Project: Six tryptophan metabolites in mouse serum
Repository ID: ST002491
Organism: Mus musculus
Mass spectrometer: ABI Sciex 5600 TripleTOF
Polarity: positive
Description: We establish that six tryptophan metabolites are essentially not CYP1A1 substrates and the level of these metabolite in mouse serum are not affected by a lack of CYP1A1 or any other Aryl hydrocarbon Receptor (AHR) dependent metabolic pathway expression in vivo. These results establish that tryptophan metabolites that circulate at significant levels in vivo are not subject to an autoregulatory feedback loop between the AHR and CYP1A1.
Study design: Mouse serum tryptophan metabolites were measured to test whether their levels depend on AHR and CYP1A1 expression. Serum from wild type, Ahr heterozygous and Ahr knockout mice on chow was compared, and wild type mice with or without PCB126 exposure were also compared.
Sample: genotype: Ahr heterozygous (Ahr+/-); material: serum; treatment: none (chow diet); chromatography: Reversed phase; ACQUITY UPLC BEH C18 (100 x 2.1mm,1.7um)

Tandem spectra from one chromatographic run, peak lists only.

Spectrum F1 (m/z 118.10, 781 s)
No.	Ion m/z	norm. int.
1	55.9340	73
2	58.0650	999
3	59.0716	235
4	59.0873	38
5	59.9285	128
6	61.9267	112
7	71.9286	179
8	72.9380	303
9	76.9309	174
10	89.9399	59

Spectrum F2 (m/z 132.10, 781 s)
No.	Ion m/z	norm. int.
1	61.9270	210
2	62.9283	999
3	71.9274	205
4	72.9379	459
5	73.0318	124
6	73.9379	208
7	89.9385	184
8	90.9393	46
9	102.9552	147
10	103.9517	202
11	103.9599	198

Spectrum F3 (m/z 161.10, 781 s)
No.	Ion m/z	norm. int.
1	65.0394	96
2	74.9317	155
3	78.0451	53
4	84.9574	110
5	105.0696	428
6	114.9541	256
7	119.0831	293
8	133.0618	310
9	133.0726	138
10	133.1027	344
11	146.0758	216
12	146.0869	144
13	161.0972	999

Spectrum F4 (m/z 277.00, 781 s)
No.	Ion m/z	norm. int.
1	119.0836	71
2	133.0986	151
3	161.0918	166
4	215.0804	383
5	217.1264	385
6	231.2073	99
7	235.1691	501
8	259.0669	999
9	259.1261	105

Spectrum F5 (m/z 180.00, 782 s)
No.	Ion m/z	norm. int.
1	67.0554	230
2	79.0553	999
3	120.9563	309

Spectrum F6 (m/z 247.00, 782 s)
No.	Ion m/z	norm. int.
1	71.0805	121
2	81.0679	194
3	91.0521	308
4	105.0668	147
5	117.0674	155
6	124.0875	999
7	125.0965	321
8	131.0927	246
9	135.0772	83
10	135.1150	250
11	139.0041	169
12	155.0115	89
13	157.0984	180
14	159.0853	272
15	171.0952	94
16	187.1096	393
17	201.0887	305
18	201.1317	407
19	201.1646	610
20	205.1230	719
21	229.1405	815
22	229.1537	652

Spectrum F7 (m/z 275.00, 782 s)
No.	Ion m/z	norm. int.
1	67.0531	301
2	81.0685	442
3	83.0832	112
4	107.0795	127
5	119.0844	268
6	137.0969	287
7	159.0808	774
8	171.0980	642
9	187.0758	168
10	217.1565	543
11	219.0623	999
12	240.1020	571
13	247.1610	193
14	257.1462	197
15	257.1621	197
16	257.1802	984
17	257.2628	394

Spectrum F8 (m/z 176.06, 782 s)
No.	Ion m/z	norm. int.
1	56.9653	446
2	92.0586	189
3	105.0660	202
4	133.0669	227
5	146.0894	714
6	158.0587	990
7	161.0972	999

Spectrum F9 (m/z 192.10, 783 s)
No.	Ion m/z	norm. int.
1	65.0410	175
2	106.0696	669
3	133.0634	999
4	136.1160	758

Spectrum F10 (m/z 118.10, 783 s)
No.	Ion m/z	norm. int.
1	55.9366	73
2	58.0649	999
3	59.0722	218
4	59.9315	182
5	61.9277	68
6	71.9298	66
7	72.9402	50
8	76.9330	168
9	89.9398	92

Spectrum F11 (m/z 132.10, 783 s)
No.	Ion m/z	norm. int.
1	61.9281	116
2	62.9282	999
3	72.9294	189
4	90.9042	141
5	102.9520	200
6	103.9577	352

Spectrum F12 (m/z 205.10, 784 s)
No.	Ion m/z	norm. int.
1	57.0677	265
2	91.0530	223
3	115.0555	251
4	117.0674	506
5	119.0805	765
6	123.0815	389
7	131.0837	535
8	135.0791	543
9	149.0190	999
10	174.9712	309

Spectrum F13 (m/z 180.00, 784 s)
No.	Ion m/z	norm. int.
1	180.1047	999

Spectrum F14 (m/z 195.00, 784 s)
No.	Ion m/z	norm. int.
1	51.0216	116
2	55.0560	120
3	57.0709	46
4	65.0359	157
5	67.0521	320
6	77.0380	692
7	79.0509	54
8	81.0714	73
9	91.0528	106
10	91.0571	39
11	93.0376	59
12	93.0679	137
13	95.0505	982
14	95.0877	39
15	105.0682	41
16	117.0677	66
17	120.0537	44
18	121.0267	999
19	121.0631	223
20	121.1007	67
21	135.1141	94
22	149.0581	374
23	149.1320	62
24	163.0749	297
25	167.0693	900
26	167.0916	39
27	177.1306	54
28	177.1551	135

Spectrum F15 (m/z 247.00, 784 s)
No.	Ion m/z	norm. int.
1	83.0871	139
2	91.0503	194
3	107.0836	236
4	121.0968	112
5	124.0832	368
6	125.0941	57
7	126.9664	114
8	135.0826	354
9	151.0443	187
10	159.0790	128
11	160.0458	193
12	169.0996	198
13	171.1040	166
14	177.1616	203
15	184.0761	207
16	217.0213	224
17	227.0873	769
18	229.1492	999

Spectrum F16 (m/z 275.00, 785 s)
No.	Ion m/z	norm. int.
1	55.0549	87
2	83.0453	214
3	121.1015	129
4	127.8877	299
5	173.1294	155
6	184.1239	80
7	185.0013	999
8	229.1931	178
9	257.1496	189
10	257.2175	189

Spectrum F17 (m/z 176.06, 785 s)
No.	Ion m/z	norm. int.
1	57.9378	999
2	120.0907	360

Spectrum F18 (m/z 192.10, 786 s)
No.	Ion m/z	norm. int.
1	57.9362	289
2	77.0413	999
3	91.0529	362
4	134.0659	439

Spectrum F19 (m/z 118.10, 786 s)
No.	Ion m/z	norm. int.
1	55.9366	40
2	56.0496	40
3	57.9321	41
4	58.0649	999
5	59.0722	241
6	59.9285	93
7	61.9273	96
8	71.9264	74
9	72.9367	127
10	76.9324	230

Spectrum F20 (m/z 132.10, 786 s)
No.	Ion m/z	norm. int.
1	55.9344	58
2	61.9259	91
3	61.9310	46
4	62.9287	999
5	63.9279	123
6	73.9373	33
7	86.0988	72
8	90.8961	74
9	90.9317	37
10	103.9519	79
11	103.9595	120

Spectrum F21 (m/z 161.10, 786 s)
No.	Ion m/z	norm. int.
1	72.9400	157
2	74.9351	119
3	91.0522	219
4	105.0722	588
5	115.0551	221
6	117.0665	199
7	119.0819	350
8	133.0628	423
9	133.0992	267
10	146.0849	444
11	161.1031	999

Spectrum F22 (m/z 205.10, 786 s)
No.	Ion m/z	norm. int.
1	79.0621	727
2	81.0741	737
3	91.0542	585
4	107.0844	635
5	121.0990	450
6	133.0569	944
7	134.0937	711
8	135.0853	951
9	138.0528	481
10	149.0195	999

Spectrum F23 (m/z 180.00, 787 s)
No.	Ion m/z	norm. int.
1	108.0544	999

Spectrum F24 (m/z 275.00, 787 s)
No.	Ion m/z	norm. int.
1	83.0863	141
2	91.0529	147
3	115.0478	55
4	119.0919	450
5	127.8801	233
6	129.0688	234
7	145.0605	124
8	171.0996	202
9	173.1302	508
10	184.0711	210
11	215.0594	76
12	217.1583	152
13	229.1404	156
14	233.1535	314
15	257.1784	999

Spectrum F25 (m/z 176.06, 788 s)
No.	Ion m/z	norm. int.
1	98.9755	343
2	105.0743	707
3	132.0781	991
4	132.0856	595
5	134.1024	999

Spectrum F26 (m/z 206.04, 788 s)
No.	Ion m/z	norm. int.
1	206.1001	999

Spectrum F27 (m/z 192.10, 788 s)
No.	Ion m/z	norm. int.
1	79.0512	761
2	130.9662	653
3	136.1263	999

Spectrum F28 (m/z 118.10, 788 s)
No.	Ion m/z	norm. int.
1	55.9328	54
2	56.0518	54
3	58.0653	999
4	59.0730	296
5	59.9315	225
6	61.9270	78
7	72.9365	271
8	76.9317	330
9	89.9364	99

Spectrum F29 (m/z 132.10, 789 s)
No.	Ion m/z	norm. int.
1	61.9278	228
2	62.9288	999
3	71.9294	82
4	89.9384	69
5	90.9029	184
6	103.9551	845
7	113.9578	103
8	132.1018	56

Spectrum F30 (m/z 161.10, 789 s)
No.	Ion m/z	norm. int.
1	55.9366	177
2	74.9376	272
3	77.0410	69
4	84.9590	145
5	91.0558	563
6	116.0635	170
7	119.0847	344
8	131.0825	450
9	133.0659	772
10	133.0999	272
11	145.0790	190
12	146.0821	190
13	161.0999	999

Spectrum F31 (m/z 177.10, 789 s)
No.	Ion m/z	norm. int.
1	55.9337	140
2	57.9333	95
3	65.0380	914
4	79.0505	111
5	91.0563	297
6	94.8992	982
7	107.0864	129
8	115.0549	601
9	121.0320	479
10	128.0650	141
11	135.9223	925
12	149.0256	999
13	159.0813	157

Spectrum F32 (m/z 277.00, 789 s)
No.	Ion m/z	norm. int.
1	67.0557	64
2	81.0720	70
3	90.0540	295
4	91.0557	185
5	95.0891	227
6	107.0484	161
7	117.0632	168
8	119.0894	423
9	129.0726	264
10	147.1187	94
11	161.0950	295
12	165.0687	399
13	203.1783	111
14	215.1410	228
15	231.0941	354
16	235.1361	476
17	235.1697	357
18	259.1767	999
19	259.2039	375

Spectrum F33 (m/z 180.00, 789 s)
No.	Ion m/z	norm. int.
1	65.0402	141
2	108.0815	999
3	137.1344	614
4	138.0985	308
5	138.1317	308

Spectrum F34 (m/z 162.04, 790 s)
No.	Ion m/z	norm. int.
1	70.0645	59
2	72.0463	100
3	73.0276	999
4	98.9639	47
5	116.0699	520
6	146.0945	172

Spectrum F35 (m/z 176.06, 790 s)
No.	Ion m/z	norm. int.
1	131.0747	988
2	134.1027	999

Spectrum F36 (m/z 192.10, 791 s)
No.	Ion m/z	norm. int.
1	105.0703	658
2	136.1217	999

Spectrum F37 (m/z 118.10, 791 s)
No.	Ion m/z	norm. int.
1	58.0651	999
2	59.0736	217
3	59.9290	115
4	61.9272	63
5	71.9284	36
6	72.9359	101
7	76.9329	80
8	89.9374	30

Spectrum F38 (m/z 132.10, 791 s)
No.	Ion m/z	norm. int.
1	61.9320	91
2	62.9288	999
3	63.9257	139
4	72.9305	518
5	73.9374	546
6	103.9547	412

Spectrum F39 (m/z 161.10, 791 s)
No.	Ion m/z	norm. int.
1	57.9336	75
2	67.0514	322
3	77.0364	173
4	91.0497	281
5	105.0696	504
6	119.0820	751
7	131.0836	225
8	133.0650	567
9	133.0985	454
10	161.1000	999

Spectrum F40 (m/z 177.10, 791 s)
No.	Ion m/z	norm. int.
1	55.9344	251
2	57.0677	107
3	57.9390	180
4	65.0388	229
5	72.9389	121
6	77.0364	208
7	91.0564	45
8	94.8978	999
9	129.0673	161
10	135.9280	442
11	149.0211	471
12	149.0301	434
13	159.0798	60
14	162.0731	121

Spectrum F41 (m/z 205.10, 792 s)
No.	Ion m/z	norm. int.
1	77.0376	840
2	81.0729	115
3	91.0558	999
4	105.0696	523
5	117.0612	553
6	121.1038	843
7	123.0798	142
8	131.0755	585
9	145.1045	231

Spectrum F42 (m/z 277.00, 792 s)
No.	Ion m/z	norm. int.
1	57.0314	32
2	67.0531	103
3	81.0653	38
4	115.0494	90
5	131.0877	144
6	133.0660	97
7	145.1035	203
8	149.0971	51
9	179.1180	112
10	199.0280	59
11	235.1685	999
12	235.8544	129
13	259.1269	338
14	259.1700	271
15	259.2053	68

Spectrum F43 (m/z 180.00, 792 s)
No.	Ion m/z	norm. int.
1	73.0269	999
2	136.0813	455
3	138.0968	916
4	138.1350	916

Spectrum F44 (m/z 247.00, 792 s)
No.	Ion m/z	norm. int.
1	79.0483	32
2	81.0685	225
3	98.9737	142
4	119.0827	156
5	124.0846	219
6	131.0899	286
7	135.0779	166
8	148.0828	87
9	152.1539	176
10	173.0782	141
11	229.1476	999

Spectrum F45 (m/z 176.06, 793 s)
No.	Ion m/z	norm. int.
1	77.0408	503
2	91.0501	547
3	120.0878	838
4	134.9228	444
5	134.9278	999
6	160.1152	484

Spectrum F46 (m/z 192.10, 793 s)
No.	Ion m/z	norm. int.
1	72.9305	999

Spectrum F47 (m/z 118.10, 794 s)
No.	Ion m/z	norm. int.
1	55.9346	57
2	58.0653	999
3	59.0728	266
4	59.9288	174
5	61.9269	76
6	71.9346	35
7	72.9352	136
8	76.9333	147

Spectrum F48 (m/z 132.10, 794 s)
No.	Ion m/z	norm. int.
1	61.9272	291
2	62.9290	999
3	102.9529	106
4	103.9533	514

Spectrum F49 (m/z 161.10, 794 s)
No.	Ion m/z	norm. int.
1	77.0408	747
2	84.9588	905
3	90.0491	124
4	91.0541	999
5	105.0690	134
6	115.0572	982
7	117.0729	425
8	119.0776	857
9	128.0504	296
10	133.0626	906
11	145.0685	788
12	146.0825	633

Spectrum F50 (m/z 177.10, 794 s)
No.	Ion m/z	norm. int.
1	59.9287	229
2	65.0379	125
3	77.0377	123
4	91.0504	81
5	93.0687	109
6	94.8987	414
7	98.9613	140
8	100.9568	113
9	107.0847	146
10	117.0698	91
11	117.9351	61
12	119.0891	230
13	121.0270	186
14	121.1024	186
15	128.0632	127
16	135.9268	999
17	149.0218	762

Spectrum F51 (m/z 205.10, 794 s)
No.	Ion m/z	norm. int.
1	55.9335	144
2	91.0534	368
3	93.0698	310
4	117.9604	70
5	121.0277	283
6	123.0780	999
7	131.0822	147
8	135.8734	300
9	145.0983	232
10	149.0214	279
11	159.1121	81
12	163.1102	164
